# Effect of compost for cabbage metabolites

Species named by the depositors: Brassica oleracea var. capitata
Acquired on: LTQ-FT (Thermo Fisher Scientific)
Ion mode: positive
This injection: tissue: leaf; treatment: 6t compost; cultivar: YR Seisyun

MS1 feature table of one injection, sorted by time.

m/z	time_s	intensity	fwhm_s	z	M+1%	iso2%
518.324	2217	1.0e5	11	-	-	-
378.039	2217	5.4e4	40	1	21	-
266.232	2217	5.4e4	90	-	-	-
236.184	2230	8.7e4	13	-	-	-
469.353	2234	7.9e4	24	-	-	-
235.180	2239	4.4e5	14	1	21	-
380.032	2243	1.7e5	63	1	22	-
518.324	2253	8.5e4	12	1	20	-
378.039	2261	5.3e4	26	-	-	-
235.180	2267	4.4e5	20	-	-	-
1119.725	2269	1.4e5	922	-	-	-
469.353	2269	6.4e4	54	-	-	-
376.042	2273	4.9e4	97	-	-	-
380.032	2279	1.8e5	34	-	-	-
236.184	2281	1.0e5	38	-	-	-
1120.728	2283	5.6e4	610	-	-	-
380.032	2295	1.7e5	26	-	-	-
235.180	2311	4.6e5	68	-	-	-
380.032	2315	1.8e5	10	-	-	-
380.032	2321	1.8e5	28	1	17	-
469.353	2323	6.3e4	73	-	-	-
236.184	2327	1.1e5	48	-	-	-
377.041	2343	1.1e5	445	-	-	-
235.180	2347	4.7e5	28	-	-	-
378.040	2353	5.6e4	14	-	-	-
520.339	2355	5.1e4	12	-	-	-
380.032	2363	1.8e5	14	1	21	-
469.353	2366	5.9e4	38	-	-	-
235.180	2380	4.6e5	18	1	23	-
376.042	2382	6.0e4	121	-	-	-
235.180	2388	4.7e5	8	-	-	-
520.339	2394	5.4e4	10	-	-	-
236.184	2398	1.0e5	22	-	-	-
235.180	2404	4.7e5	16	-	-	-
469.353	2410	6.0e4	34	-	-	-
236.184	2412	1.1e5	30	-	-	-
380.032	2418	1.9e5	67	1	18	-
432.237	2427	3.1e5	7	1	7	-
378.035	2430	6.2e5	1394	-	-	-
432.238	2430	5.4e5	7	1	21	2
415.211	2430	5.3e5	12	1	17	-
532.290	2430	1.6e5	16	1	30	-
846.443	2430	1.5e5	10	1	60	19
790.242	2430	1.4e5	14	1	42	88
1023.485	2430	1.1e5	12	1	60	-
415.208	2430	8.4e4	16	1	15	-
649.385	2432	5.2e4	12	1	48	-
236.184	2436	9.9e4	9	-	-	-
599.409	2437	5.3e4	13	1	40	-
469.353	2441	5.0e4	9	-	-	-
235.180	2443	5.0e5	51	1	22	-
380.032	2445	1.8e5	9	-	-	-
380.032	2468	1.9e5	24	1	19	-
540.612	2470	1.2e5	855	-	-	-
377.041	2474	1.2e5	54	1	5	-
779.542	2475	9.5e4	154	-	-	-
454.293	2477	7.4e4	9	1	41	-
778.538	2484	1.8e5	162	-	-	-
338.341	2484	1.2e5	108	1	31	-
235.180	2488	5.1e5	34	-	-	-
378.035	2489	6.4e5	75	1	14	30
378.041	2498	5.5e4	9	-	-	-
469.353	2500	5.3e4	91	-	-	-
236.184	2504	1.2e5	37	-	-	-
496.340	2509	1.0e5	13	1	24	-
378.035	2513	6.7e5	32	-	-	-
540.946	2513	9.9e4	569	-	-	-
376.042	2513	6.2e4	71	-	-	-
235.180	2518	5.0e5	16	-	-	-
338.341	2522	1.1e5	50	1	28	-
376.043	2531	6.0e4	11	-	-	-
235.180	2539	5.0e5	11	-	-	-
236.184	2551	1.2e5	41	-	-	-
469.353	2558	4.9e4	36	-	-	-
380.032	2564	1.9e5	30	1	20	18
235.180	2568	5.2e5	37	-	-	-
235.180	2584	5.1e5	8	1	23	-
378.035	2590	6.7e5	75	1	14	-
235.180	2590	5.4e5	14	-	-	-
621.271	2595	4.7e4	77	1	41	-
380.032	2601	2.1e5	39	1	22	-
236.184	2601	1.2e5	17	-	-	-
469.353	2603	4.7e4	45	-	-	-
235.180	2605	5.2e5	15	1	24	-
380.032	2613	2.0e5	14	-	-	-
664.491	2613	5.8e4	168	-	-	-
378.035	2623	6.2e5	26	-	-	-
235.180	2625	5.1e5	12	-	-	-
380.032	2635	1.9e5	14	-	-	-
377.041	2639	1.3e5	173	-	-	-
236.184	2651	1.2e5	30	-	-	-
833.518	2651	6.3e4	252	-	-	-
378.035	2658	6.8e5	26	-	-	-
235.180	2658	5.3e5	35	1	24	-
707.464	2658	1.2e5	307	-	-	-
380.032	2660	1.9e5	31	-	-	-
377.041	2666	1.2e5	12	-	-	-
378.035	2668	6.8e5	13	-	-	-
380.032	2680	2.0e5	13	1	21	15
775.536	2680	1.7e5	66	1	47	-
937.589	2681	1.1e5	60	1	52	16
235.180	2683	5.8e5	42	-	-	-
378.035	2685	7.0e5	19	1	15	-
613.482	2685	5.1e5	70	1	33	-
1118.722	2685	2.1e5	908	-	-	-
377.041	2685	1.4e5	114	-	-	-
954.615	2689	4.6e5	64	1	56	16
954.558	2689	6.8e4	68	-	-	-
236.184	2693	1.1e5	11	-	-	-
378.035	2703	6.9e5	13	-	-	-
708.468	2703	5.0e4	307	-	-	-
378.035	2720	6.8e5	23	-	-	-
235.180	2722	5.3e5	10	1	23	-
579.365	2726	4.9e4	102	-	-	-
716.567	2728	1.4e5	72	1	38	-
380.032	2730	2.0e5	35	-	-	-
235.180	2732	5.2e5	31	1	23	-
380.032	2738	1.9e5	8	-	-	-
378.035	2759	6.7e5	41	-	-	-
235.180	2759	5.3e5	17	-	-	-
380.032	2759	2.0e5	22	1	19	17
380.032	2767	2.0e5	11	1	19	-
380.032	2778	1.9e5	7	-	-	-
380.032	2784	2.1e5	7	1	19	-
236.184	2787	1.2e5	20	-	-	-
724.491	2795	5.5e4	356	-	-	-
236.184	2806	1.2e5	20	-	-	-
378.035	2811	7.1e5	56	-	-	-
540.612	2811	8.6e4	164	-	-	-
236.184	2831	1.3e5	19	-	-	-
378.035	2832	6.8e5	9	-	-	-
380.032	2834	2.1e5	73	1	21	-
236.184	2848	1.3e5	65	1	4	-
378.035	2869	7.4e5	28	-	-	-
380.032	2869	2.1e5	19	-	-	-
714.507	2869	6.0e4	92	-	-	-
236.184	2870	1.0e5	7	-	-	-
235.180	2888	5.7e5	9	-	-	-
540.946	2888	6.2e4	119	-	-	-
380.032	2890	2.1e5	15	1	21	-
554.176	2901	6.5e4	325	-	-	-
380.032	2903	2.1e5	11	-	-	-
235.180	2905	5.8e5	15	1	22	-
716.567	2909	4.2e5	57	-	-	-
379.038	2909	1.2e5	64	-	-	-
380.032	2911	2.1e5	7	-	-	-
378.035	2914	7.4e5	22	-	-	-
235.180	2914	6.0e5	21	-	-	-
717.571	2914	1.7e5	57	1	25	-
716.534	2916	4.8e4	55	1	42	-
236.184	2926	1.2e5	13	1	5	-
378.035	2929	7.4e5	11	-	-	-
236.184	2938	1.3e5	62	-	-	-
378.035	2940	7.0e5	11	-	-	-
380.032	2940	2.0e5	12	-	-	-
378.035	2954	6.8e5	16	1	14	3
628.194	2956	7.0e4	520	-	-	-
379.038	2963	1.0e5	14	-	-	-
403.232	2968	4.9e4	9	-	-	-
235.180	2970	5.7e5	43	-	-	-
235.180	2977	6.2e5	13	1	22	-
766.538	2985	7.9e4	43	1	23	-
378.035	2987	7.9e5	23	-	-	-
585.451	2987	6.0e5	34	1	38	-
764.531	2987	4.7e5	43	-	-	-
747.505	2987	2.0e5	34	1	52	-
377.041	2987	1.5e5	203	-	-	-
1355.779	2987	8.4e4	40	-	-	-
864.584	2988	5.0e4	29	1	58	-
626.478	2990	4.7e4	34	1	60	-
764.492	2992	6.9e4	40	1	52	-
764.515	2992	6.5e4	38	1	41	-
587.458	2995	5.4e4	29	-	-	-
769.487	2997	9.8e4	45	1	47	-
235.180	2999	5.9e5	9	-	-	-
1356.782	2999	6.4e4	42	1	52	-
765.535	3001	2.7e5	45	-	-	-
378.035	3006	7.7e5	20	-	-	-
235.180	3008	6.2e5	31	-	-	-
378.035	3012	7.8e5	11	-	-	-
236.184	3016	1.4e5	18	-	-	-
380.032	3017	2.4e5	80	-	-	-
780.554	3023	1.1e5	82	1	42	-
380.032	3027	2.2e5	11	-	-	-
732.562	3029	9.8e5	33	1	41	8
732.529	3029	1.2e5	29	1	34	-
380.032	3040	2.2e5	9	1	20	14
381.035	3051	5.7e4	29	-	-	-
235.180	3056	6.3e5	38	1	21	-
768.563	3059	9.9e4	27	1	44	-
378.035	3063	8.3e5	18	-	-	-
380.032	3063	2.4e5	36	-	-	-
378.035	3083	8.2e5	7	1	15	30
236.184	3084	1.3e5	7	-	-	-
732.562	3086	7.8e5	32	1	41	-
377.041	3086	1.7e5	100	-	-	-
732.529	3088	9.6e4	31	1	37	-
378.035	3090	8.2e5	7	-	-	-
732.580	3092	5.9e4	32	-	-	-
734.569	3092	5.9e4	36	-	-	-
381.035	3099	5.1e4	14	-	-	-
308.000	3104	5.1e4	9	-	-	-
235.180	3106	6.8e5	20	1	2	-
377.041	3106	1.6e5	21	-	-	-
236.184	3106	1.4e5	16	-	-	-
378.035	3113	9.1e5	35	1	14	30
235.180	3113	6.8e5	8	-	-	-
308.000	3113	4.9e4	8	-	-	-
236.184	3118	1.6e5	76	-	-	-
391.284	3120	1.0e5	26	-	-	-
381.035	3122	4.9e4	58	1	13	-
235.180	3125	6.7e5	27	-	-	-
377.041	3125	1.6e5	7	-	-	-
956.632	3129	1.4e5	25	1	52	16
378.035	3131	8.5e5	21	-	-	-
1140.657	3131	1.4e5	479	-	-	-
236.184	3136	1.5e5	23	-	-	-
842.673	3141	2.1e5	71	1	52	-
1139.654	3141	1.8e5	515	-	-	-
724.371	3159	1.2e5	28	-	-	-
303.646	3159	7.8e4	28	2	46	-
607.249	3159	5.7e4	23	1	35	-
607.291	3161	2.3e6	28	1	42	7
377.041	3161	1.3e5	14	-	-	-
608.307	3161	6.8e4	25	-	-	-
235.180	3164	5.9e5	25	-	-	-
794.578	3164	7.9e4	31	-	-	-
1213.579	3164	5.4e4	17	1	82	101
725.375	3166	5.4e4	22	-	-	-
1105.668	3169	5.0e4	371	-	-	-
1123.752	3169	4.9e4	266	-	-	-
236.184	3172	1.1e5	9	-	-	-
379.038	3172	8.8e4	22	1	27	-
1141.660	3176	5.5e4	300	-	-	-
378.035	3178	7.0e5	45	-	-	-
236.184	3178	1.2e5	11	-	-	-
1124.683	3183	6.8e5	379	1	38	10
727.363	3184	2.9e5	181	-	-	-
1123.607	3184	1.3e5	270	-	-	-
380.032	3192	2.0e5	11	-	-	-
495.114	3194	5.3e4	102	-	-	-
378.035	3198	7.5e5	10	1	13	-
816.657	3198	9.3e4	54	-	-	-
1124.610	3198	7.6e4	270	-	-	-
1123.680	3200	1.0e6	364	-	-	-
726.360	3200	7.9e5	167	-	-	-
236.184	3200	1.3e5	24	-	-	-
726.327	3205	9.0e4	131	1	41	13
728.366	3205	5.9e4	100	-	-	-
378.035	3208	7.1e5	6	1	13	3
236.184	3213	1.2e5	7	-	-	-
235.180	3219	5.9e5	7	1	20	2
379.038	3219	1.0e5	8	-	-	-
235.165	3221	5.5e4	50	-	-	-
235.180	3226	5.9e5	7	1	20	-
378.035	3228	7.1e5	20	1	15	30
235.180	3231	6.4e5	17	1	20	-
378.035	3241	7.0e5	15	-	-	-
236.184	3241	1.2e5	7	-	-	-
235.180	3256	5.8e5	14	1	22	-
767.550	3258	8.7e4	34	-	-	-
235.180	3262	5.9e5	14	1	22	-
766.547	3264	1.7e5	31	-	-	-
771.502	3264	5.8e4	27	1	33	-
235.180	3278	5.9e5	7	-	-	-
378.035	3280	6.5e5	27	-	-	-
380.032	3280	1.9e5	31	-	-	-
377.041	3282	1.3e5	48	-	-	-
235.180	3287	5.9e5	10	1	21	-
378.035	3292	6.5e5	14	-	-	-
380.032	3292	1.9e5	12	-	-	-
380.032	3302	4.9e5	10	1	19	15
609.280	3304	2.7e6	22	1	28	6
376.038	3304	1.8e6	9	1	16	93
810.416	3304	1.0e6	31	2	89	-
235.181	3304	8.8e5	6	1	21	-
540.612	3304	7.9e5	8	3	63	-
1101.698	3304	4.3e5	26	1	70	19
551.351	3304	1.3e5	16	-	-	-
304.641	3304	9.8e4	17	2	20	-
818.413	3304	9.4e4	36	2	73	-
625.276	3304	8.5e4	14	-	-	-
188.019	3304	6.4e4	11	1	19	-
541.616	3304	5.9e4	6	-	-	-
1360.761	3304	5.7e4	14	2	150	-
380.032	3305	4.6e5	9	1	20	15
609.269	3305	1.4e5	31	-	-	-
540.621	3305	4.8e4	14	3	92	-
235.180	3307	9.5e5	24	1	19	-
376.034	3307	2.4e5	11	-	-	-
811.376	3307	6.5e4	40	-	-	-
304.634	3307	4.9e4	26	-	-	-
810.399	3308	1.7e5	40	-	-	-
810.900	3313	1.5e5	26	2	50	-
810.875	3313	1.5e5	32	-	-	-
1115.054	3313	7.3e4	29	-	-	-
308.003	3313	7.1e4	21	-	-	-
308.000	3319	9.2e5	24	-	-	-
235.180	3319	4.2e5	8	-	-	-
311.995	3319	2.4e5	23	1	15	7
810.373	3319	1.6e5	32	-	-	-
307.998	3319	1.4e5	18	-	-	-
1114.553	3319	4.8e4	22	-	-	-
311.001	3321	1.4e5	11	-	-	-
376.039	3325	1.5e5	8	-	-	-
235.179	3328	6.2e4	8	-	-	-
308.001	3336	9.9e5	6	1	1	-
311.995	3336	2.6e5	6	1	18	-
609.292	3336	1.7e5	15	-	-	-
309.004	3336	1.4e5	6	1	3	-
378.035	3336	1.4e5	5	-	-	-
267.951	3336	9.0e4	21	-	-	-
304.642	3336	9.0e4	8	2	20	-
265.954	3336	8.0e4	21	-	-	-
810.339	3336	6.2e4	8	2	87	-
235.183	3336	4.8e4	6	-	-	-
609.269	3345	8.8e4	9	-	-	-
235.179	3345	6.5e4	12	-	-	-
236.184	3345	6.0e4	11	-	-	-
309.004	3354	8.5e4	11	-	-	-
235.180	3358	2.7e5	9	-	-	-
311.995	3361	1.6e5	16	-	-	-
265.953	3361	6.9e4	19	-	-	-
235.180	3365	2.9e5	12	1	20	-
376.038	3367	1.4e5	9	-	-	-
311.001	3367	1.1e5	31	1	4	16
309.004	3367	1.1e5	12	-	-	-
540.613	3367	9.3e4	22	-	-	-
308.004	3367	8.1e4	17	1	11	-
1101.670	3367	7.6e4	12	-	-	-
609.271	3368	2.6e5	8	1	26	3
311.001	3373	1.0e5	8	1	5	-
540.947	3373	6.9e4	15	-	-	-
378.035	3379	5.7e4	10	-	-	-
309.005	3386	7.3e4	6	1	4	66
304.642	3389	5.9e4	8	-	-	-
311.001	3392	1.1e5	8	1	4	32
309.004	3393	1.0e5	11	-	-	-
540.613	3393	7.8e4	17	3	74	-
236.184	3393	6.9e4	12	-	-	-
810.939	3393	5.9e4	17	-	-	-
308.002	3396	6.6e5	6	1	2	-
311.001	3396	9.0e4	11	1	5	38
1101.671	3396	7.4e4	26	-	-	-
235.180	3398	3.1e5	17	-	-	-
378.035	3398	1.0e5	18	-	-	-
267.951	3398	6.2e4	18	-	-	-
304.641	3398	5.8e4	14	-	-	-
609.238	3398	4.9e4	17	1	26	-
311.001	3399	9.5e4	6	-	-	-
235.179	3399	5.1e4	12	-	-	-
